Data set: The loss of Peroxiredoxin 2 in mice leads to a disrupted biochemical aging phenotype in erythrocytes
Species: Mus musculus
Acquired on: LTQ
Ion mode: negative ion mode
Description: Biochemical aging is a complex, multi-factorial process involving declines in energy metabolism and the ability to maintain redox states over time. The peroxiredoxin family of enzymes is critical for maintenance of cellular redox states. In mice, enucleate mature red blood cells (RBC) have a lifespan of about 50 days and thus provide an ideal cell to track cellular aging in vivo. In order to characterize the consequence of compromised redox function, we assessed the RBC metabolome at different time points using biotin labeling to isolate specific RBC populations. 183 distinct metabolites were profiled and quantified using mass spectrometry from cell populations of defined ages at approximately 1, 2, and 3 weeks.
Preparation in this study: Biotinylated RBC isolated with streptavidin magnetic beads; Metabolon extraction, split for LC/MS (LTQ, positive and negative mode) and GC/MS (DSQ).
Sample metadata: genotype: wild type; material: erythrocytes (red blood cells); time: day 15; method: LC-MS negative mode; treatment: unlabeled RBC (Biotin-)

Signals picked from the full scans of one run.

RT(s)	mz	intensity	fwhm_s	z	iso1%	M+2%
364	212.2	9.2e3	4	-	-	-
364	460.6	6.8e3	10	-	-	-
364	209.1	5.6e3	20	-	-	-
364	452.3	5.3e3	1	-	-	-
364	849.5	3.7e3	3	-	-	-
364	466.8	3.4e3	4	-	-	-
364	599.0	2.2e3	3	-	-	-
365	870.1	1.1e4	15	1	73	-
365	507.0	5.7e3	4	-	-	-
365	413.4	5.1e3	11	-	-	-
365	809.4	4.9e3	2	-	-	-
365	338.5	3.4e3	9	-	-	-
365	638.6	3.1e3	4	-	-	-
365	453.3	3.0e3	6	-	-	-
365	580.3	2.7e3	4	-	-	-
365	595.9	1.2e4	3	1	59	-
365	582.9	1.1e4	1	1	47	-
365	582.0	9.1e3	2	-	-	-
365	147.1	8.3e3	37	-	-	-
365	748.6	6.9e3	6	-	-	-
365	479.5	6.0e3	4	-	-	-
365	679.7	5.2e3	9	-	-	-
365	176.1	5.2e3	11	-	-	-
365	247.2	5.1e3	4	-	-	-
365	688.5	4.8e3	9	-	-	-
365	457.3	4.4e3	8	-	-	-
365	733.6	4.1e3	4	-	-	-
365	268.6	3.6e3	3	-	-	-
365	305.3	3.5e3	8	-	-	-
365	498.3	2.9e3	4	-	-	-
365	568.8	2.7e3	3	-	-	-
365	350.6	2.2e3	4	-	-	-
366	316.6	1.1e4	19	-	-	-
366	888.2	6.5e3	3	-	-	-
366	358.7	6.1e3	2	-	-	-
366	393.6	5.7e3	6	-	-	-
366	853.8	3.8e3	5	-	-	-
366	443.4	3.7e3	6	-	-	-
366	439.5	3.4e3	5	-	-	-
366	275.2	2.6e3	3	-	-	-
366	100.2	4.8e3	25	-	-	-
366	204.2	4.6e3	9	-	-	-
366	878.5	4.3e3	12	-	-	-
366	663.7	4.3e3	9	-	-	-
366	370.9	4.2e3	5	-	-	-
366	745.7	4.0e3	6	-	-	-
366	265.2	3.7e3	22	-	-	-
366	779.9	3.4e3	2	-	-	-
366	376.4	1.6e3	3	-	-	-
367	169.2	8.9e3	37	-	-	-
367	841.7	7.7e3	6	-	-	-
367	264.3	7.6e3	9	-	-	-
367	441.3	4.8e3	5	-	-	-
367	266.4	3.9e3	4	-	-	-
367	245.0	3.8e3	3	-	-	-
367	593.6	3.8e3	9	-	-	-
367	749.5	3.7e3	7	-	-	-
367	238.2	3.2e3	17	-	-	-
367	829.3	2.8e3	11	-	-	-
367	705.5	1.9e3	4	-	-	-
367	381.5	1.1e4	6	-	-	-
367	372.9	9.9e3	6	-	-	-
367	866.1	6.7e3	4	1	57	-
367	695.4	5.2e3	7	-	-	-
367	668.0	5.1e3	4	-	-	-
367	721.4	4.6e3	4	-	-	-
367	220.2	4.0e3	6	-	-	-
367	678.9	4.0e3	8	-	-	-
367	292.3	3.6e3	6	-	-	-
367	356.1	3.5e3	3	-	-	-
367	424.5	3.4e3	8	-	-	-
367	422.6	3.2e3	8	-	-	-
367	408.4	3.2e3	9	-	-	-
367	933.8	2.1e3	3	-	-	-
367	858.1	1.1e4	5	-	-	-
367	397.9	6.9e3	5	-	-	-
367	315.4	6.5e3	9	-	-	-
367	693.2	6.4e3	6	-	-	-
367	357.2	5.1e3	6	-	-	-
367	635.9	4.6e3	2	-	-	-
367	272.3	4.5e3	14	-	-	-
367	786.5	4.4e3	8	-	-	-
367	763.5	4.2e3	9	-	-	-
367	428.2	4.0e3	3	-	-	-
367	872.0	3.5e3	3	-	-	-
367	371.4	3.5e3	8	-	-	-
367	707.7	3.3e3	11	-	-	-
367	706.5	3.2e3	2	-	-	-
367	777.6	2.6e3	5	-	-	-
367	457.0	2.1e3	2	-	-	-
367	335.5	1.9e3	4	-	-	-
368	719.6	1.1e4	9	-	-	-
368	398.7	7.8e3	5	-	-	-
368	212.2	7.0e3	5	-	-	-
368	582.6	6.9e3	2	-	-	-
368	258.9	6.6e3	6	-	-	-
368	300.4	5.6e3	14	-	-	-
368	128.2	5.3e3	18	-	-	-
368	708.8	5.1e3	8	-	-	-
368	714.5	4.9e3	3	-	-	-
368	690.2	4.9e3	4	-	-	-
368	768.5	3.5e3	6	-	-	-
368	658.7	3.2e3	6	-	-	-
368	452.3	3.0e3	6	-	-	-
368	427.3	2.1e3	3	-	-	-
368	726.5	1.7e3	5	-	-	-
368	691.6	8.0e3	9	-	-	-
368	842.7	6.1e3	7	-	-	-
368	505.2	4.6e3	4	-	-	-
368	680.8	4.3e3	4	-	-	-
368	270.2	3.6e3	3	-	-	-
368	780.4	3.6e3	6	-	-	-
368	891.1	3.1e3	3	-	-	-
369	723.9	5.5e3	3	-	-	-
369	802.4	5.4e3	7	1	76	-
369	478.5	5.0e3	12	-	-	-
369	303.4	5.0e3	6	-	-	-
369	902.9	4.8e3	4	-	-	-
369	824.0	4.5e3	4	-	-	-
369	202.3	3.4e3	4	-	-	-
369	275.0	3.1e3	5	-	-	-
369	611.7	2.8e3	7	-	-	-
369	373.5	9.4e3	6	-	-	-
369	421.5	6.3e3	4	-	-	-
369	636.7	5.0e3	4	-	-	-
369	830.3	4.4e3	4	-	-	-
369	802.1	4.2e3	4	-	-	-
369	355.5	4.1e3	6	-	-	-
369	218.2	3.2e3	15	-	-	-
369	258.3	2.8e3	3	-	-	-
369	879.8	8.2e3	4	1	63	-
369	883.5	7.4e3	3	-	-	-
369	242.3	7.0e3	7	-	-	-
369	537.7	4.5e3	3	-	-	-
369	687.3	4.3e3	3	-	-	-
369	795.3	4.1e3	8	-	-	-
369	263.3	2.7e3	4	-	-	-
369	735.6	2.2e3	3	-	-	-
370	137.1	1.2e4	36	-	-	-
370	505.6	6.4e3	4	-	-	-
370	519.5	6.0e3	4	-	-	-
370	692.1	4.8e3	2	-	-	-
370	208.2	4.6e3	2	-	-	-
370	390.9	3.6e3	2	-	-	-
370	508.7	3.2e3	7	-	-	-
370	302.3	3.1e3	2	-	-	-
370	715.6	2.9e3	9	-	-	-
370	240.3	2.6e3	9	-	-	-
370	434.4	2.5e3	8	-	-	-
370	886.6	1.1e4	3	-	-	-
370	750.5	1.0e4	5	1	42	-
370	312.8	7.3e3	5	-	-	-
370	845.2	6.3e3	4	-	-	-
370	903.7	4.5e3	5	-	-	-
370	192.2	4.4e3	8	-	-	-
370	652.7	4.1e3	16	-	-	-
370	443.2	4.0e3	9	-	-	-
370	701.5	3.2e3	4	-	-	-
370	424.5	3.2e3	4	-	-	-
370	462.6	3.0e3	4	-	-	-
370	440.3	2.5e3	5	-	-	-
370	573.5	1.6e3	5	-	-	-
371	399.1	1.0e4	14	-	-	-
371	836.4	1.0e4	7	-	-	-
371	858.7	7.9e3	9	-	-	-
371	397.5	6.8e3	2	-	-	-
371	374.4	6.7e3	4	-	-	-
371	693.7	5.4e3	15	-	-	-
371	848.4	4.8e3	3	-	-	-
371	695.1	4.4e3	4	-	-	-
371	711.7	3.7e3	5	-	-	-
371	412.6	3.5e3	6	-	-	-
371	457.4	2.7e3	7	-	-	-
371	920.2	2.5e3	3	-	-	-
371	187.2	1.2e4	44	-	-	-
371	528.0	9.5e3	3	1	37	-
371	636.9	9.1e3	3	-	-	-
371	721.8	6.3e3	8	-	-	-
371	872.4	4.4e3	8	-	-	-
371	681.8	3.7e3	6	-	-	-
371	632.6	3.7e3	17	-	-	-
371	224.2	3.5e3	12	-	-	-
371	672.7	3.2e3	5	-	-	-
371	807.2	3.1e3	4	-	-	-
371	451.6	3.0e3	11	-	-	-
371	426.5	2.9e3	9	-	-	-
371	304.7	2.7e3	3	-	-	-
371	379.4	2.6e3	5	-	-	-
371	308.3	2.6e3	3	-	-	-
371	377.2	2.5e3	3	-	-	-
371	435.4	2.5e3	4	-	-	-
371	668.6	2.5e3	5	-	-	-
371	700.5	2.4e3	9	-	-	-
371	640.8	1.9e3	2	-	-	-
371	804.5	9.3e3	3	-	-	-
371	763.9	7.4e3	2	-	-	-
371	709.5	6.3e3	3	1	42	-
371	592.4	5.8e3	3	-	-	-
371	725.6	3.4e3	5	-	-	-
371	349.4	3.0e3	2	-	-	-
371	523.4	2.5e3	5	-	-	-
371	234.2	2.0e3	5	-	-	-
372	464.7	9.1e3	4	-	-	-
372	552.6	7.7e3	4	1	57	-
372	722.3	5.8e3	4	-	-	-
372	160.2	4.8e3	14	-	-	-
372	610.4	4.6e3	3	-	-	-
372	315.2	4.6e3	5	-	-	-
372	888.1	4.1e3	5	-	-	-
372	890.2	4.1e3	12	-	-	-
372	276.4	4.1e3	4	-	-	-
372	595.1	3.3e3	9	-	-	-
372	724.7	3.2e3	9	-	-	-
372	796.4	3.2e3	2	-	-	-
372	321.4	3.1e3	10	-	-	-
372	235.2	3.1e3	12	-	-	-
372	440.4	2.6e3	3	-	-	-
372	905.6	2.3e3	6	-	-	-
372	380.4	2.2e3	4	-	-	-
372	464.3	6.9e3	7	-	-	-
372	521.6	6.6e3	5	-	-	-
372	849.3	5.3e3	3	-	-	-
372	375.2	4.8e3	6	1	40	-
372	392.8	4.5e3	9	-	-	-
372	732.6	4.4e3	7	-	-	-
372	664.3	4.2e3	3	-	-	-
372	373.7	4.2e3	4	-	-	-
372	439.4	3.7e3	9	-	-	-
372	627.5	3.5e3	3	-	-	-
372	734.6	2.7e3	2	-	-	-
372	383.7	2.7e3	3	-	-	-
372	444.0	2.3e3	3	-	-	-
372	778.6	2.2e3	5	-	-	-
373	132.2	6.7e3	35	-	-	-
373	902.5	6.4e3	2	-	-	-
373	365.3	4.6e3	8	-	-	-
373	324.5	4.5e3	3	-	-	-
373	867.5	4.0e3	5	-	-	-
373	696.6	3.2e3	3	-	-	-
373	433.5	2.9e3	4	-	-	-
373	596.3	2.7e3	5	-	-	-
373	673.6	2.5e3	7	-	-	-
373	456.2	2.5e3	4	-	-	-
373	538.5	2.0e3	4	-	-	-
373	682.5	1.7e3	3	-	-	-
373	669.8	1.6e3	3	-	-	-
373	860.5	1.1e4	4	-	-	-
373	442.4	6.8e3	2	-	-	-
373	382.6	4.8e3	3	-	-	-
373	862.5	4.7e3	3	-	-	-
373	463.2	3.0e3	4	-	-	-
373	808.5	2.5e3	4	-	-	-
373	777.5	1.9e3	2	-	-	-
373	246.2	1.7e3	5	-	-	-
374	373.2	8.1e3	4	-	-	-
374	480.5	5.4e3	4	-	-	-
374	263.2	2.5e3	6	-	-	-
374	372.8	1.0e4	5	-	-	-
374	709.0	3.7e3	4	-	-	-
374	338.4	3.5e3	2	-	-	-
374	323.4	2.9e3	8	-	-	-
374	354.3	2.8e3	7	-	-	-
374	458.4	1.6e3	8	-	-	-
374	506.5	1.1e4	10	-	-	-
374	817.5	7.4e3	4	-	-	-
374	722.6	6.9e3	12	-	-	-
374	861.7	5.5e3	3	-	-	-
374	885.2	5.0e3	2	-	-	-
374	156.3	4.6e3	5	-	-	-
374	868.2	4.1e3	12	-	-	-
374	368.4	3.8e3	4	-	-	-
374	296.5	2.5e3	6	-	-	-
374	738.6	2.4e3	5	-	-	-
374	514.5	2.4e3	4	-	-	-
374	534.8	2.0e3	5	-	-	-
374	483.3	2.0e3	6	-	-	-
375	464.5	8.1e3	3	-	-	-
375	399.6	6.9e3	3	-	-	-
375	845.6	6.9e3	2	-	-	-
375	901.7	5.5e3	12	-	-	-
375	453.4	4.8e3	7	1	46	-
375	619.6	3.9e3	3	-	-	-
375	824.1	3.1e3	4	-	-	-
375	456.7	2.8e3	11	-	-	-
375	375.6	2.6e3	4	-	-	-
375	305.3	2.3e3	3	-	-	-
375	542.1	1.9e3	4	1	49	-
375	506.1	7.8e3	6	-	-	-
375	398.5	4.2e3	3	-	-	-
375	803.5	3.6e3	7	-	-	-
375	394.4	3.4e3	4	-	-	-
375	363.2	3.0e3	6	-	-	-
375	657.8	2.1e3	3	-	-	-
375	906.2	1.8e3	4	-	-	-
375	816.0	1.5e3	2	-	-	-
375	289.2	1.4e3	8	-	-	-
376	645.7	4.5e3	4	-	-	-
376	426.6	4.4e3	2	-	-	-
376	463.8	4.4e3	4	-	-	-
376	472.4	4.0e3	4	-	-	-
376	793.5	3.5e3	4	-	-	-
376	637.6	3.3e3	3	-	-	-
376	707.9	3.3e3	3	-	-	-
376	343.8	3.1e3	2	-	-	-
376	204.2	3.0e3	9	-	-	-
376	843.0	3.0e3	4	-	-	-
376	361.4	2.9e3	3	-	-	-
376	274.6	2.9e3	3	-	-	-
376	491.6	2.7e3	9	-	-	-
376	904.9	2.2e3	5	-	-	-
376	795.2	1.9e3	2	-	-	-
376	493.4	1.9e3	3	-	-	-
376	520.9	1.8e3	3	-	-	-
376	337.4	1.4e3	4	-	-	-
376	697.5	1.3e3	2	-	-	-
376	550.6	1.1e3	5	-	-	-
376	554.6	7.8e3	7	-	-	-
376	902.8	4.9e3	3	-	-	-
376	583.6	4.4e3	4	-	-	-
376	808.2	4.2e3	3	-	-	-
376	682.9	4.0e3	10	-	-	-
376	867.1	3.7e3	3	-	-	-
376	401.6	3.4e3	3	-	-	-
376	689.4	2.5e3	3	-	-	-
376	658.6	1.9e3	3	-	-	-
377	282.4	6.9e3	6	-	-	-
377	441.4	6.5e3	3	-	-	-
377	387.2	3.4e3	4	-	-	-
377	427.5	3.1e3	8	-	-	-
377	397.3	2.7e3	3	-	-	-
377	110.2	2.7e3	6	-	-	-
377	590.7	1.8e3	2	-	-	-
377	640.8	1.7e3	3	-	-	-
377	450.6	1.7e3	3	-	-	-
377	388.1	1.6e3	3	-	-	-
377	393.4	1.7e3	6	-	-	-
377	486.3	1.5e3	3	-	-	-
377	678.5	1.5e3	3	-	-	-
378	433.3	1.0e3	2	-	-	-
378	477.6	1.1e3	4	-	-	-
378	804.9	1.1e3	2	-	-	-
378	250.8	9.1e3	10	-	-	-
379	334.6	7.5e3	7	-	-	-
379	356.6	6.1e3	3	-	-	-
379	380.3	1.9e3	7	-	-	-
379	810.5	1.5e3	2	-	-	-
379	513.8	1.1e3	4	-	-	-
379	250.2	3.2e3	4	-	-	-
379	408.6	3.1e3	2	-	-	-
379	472.8	2.2e3	3	-	-	-
379	468.6	1.8e3	2	-	-	-
379	465.2	1.7e3	2	-	-	-
379	471.7	1.2e3	3	-	-	-
379	545.8	1.2e3	2	-	-	-
379	653.2	9.9e2	2	-	-	-
380	376.5	3.3e3	3	-	-	-
380	343.4	2.8e3	4	-	-	-
380	340.5	2.4e3	4	-	-	-
380	435.1	2.1e3	2	-	-	-
380	490.2	1.7e3	4	-	-	-
380	575.6	1.5e3	4	-	-	-
380	479.4	1.3e3	3	-	-	-
380	606.7	1.2e3	8	-	-	-
380	422.4	1.2e3	3	-	-	-
380	170.2	3.6e3	11	-	-	-
380	442.2	2.4e3	3	-	-	-
380	478.7	2.2e3	6	-	-	-
380	681.6	2.1e3	4	-	-	-
380	504.5	1.8e3	3	-	-	-
380	389.8	1.7e3	4	-	-	-
380	375.6	1.6e3	5	-	-	-
380	564.6	1.3e3	7	-	-	-
381	356.8	3.9e3	6	-	-	-
381	338.4	3.7e3	4	-	-	-
381	501.8	3.6e3	3	-	-	-
381	387.7	3.4e3	3	-	-	-
381	260.0	3.1e3	5	-	-	-
381	566.6	2.8e3	3	-	-	-
381	239.1	2.7e3	7	-	-	-
381	451.7	2.1e3	5	-	-	-
381	628.6	1.5e3	1	-	-	-
381	368.5	1.4e3	4	-	-	-
381	813.6	1.4e3	3	-	-	-
381	647.8	1.4e3	3	-	-	-
381	474.8	1.3e3	2	-	-	-
381	349.5	1.3e3	3	-	-	-
381	594.6	1.2e3	5	1	52	-
381	513.5	1.2e3	4	-	-	-
381	616.1	1.1e3	1	-	-	-
381	816.2	1.1e3	4	-	-	-
381	639.7	1.0e3	6	-	-	-
381	273.9	7.0e3	3	-	-	-
381	136.2	6.7e3	15	-	-	-
381	326.4	4.6e3	4	-	-	-
381	502.4	3.2e3	2	-	-	-
381	216.2	3.0e3	7	-	-	-
381	617.3	2.7e3	3	-	-	-
381	302.2	2.5e3	4	-	-	-
381	524.5	2.3e3	7	-	-	-
381	351.1	1.9e3	3	-	-	-
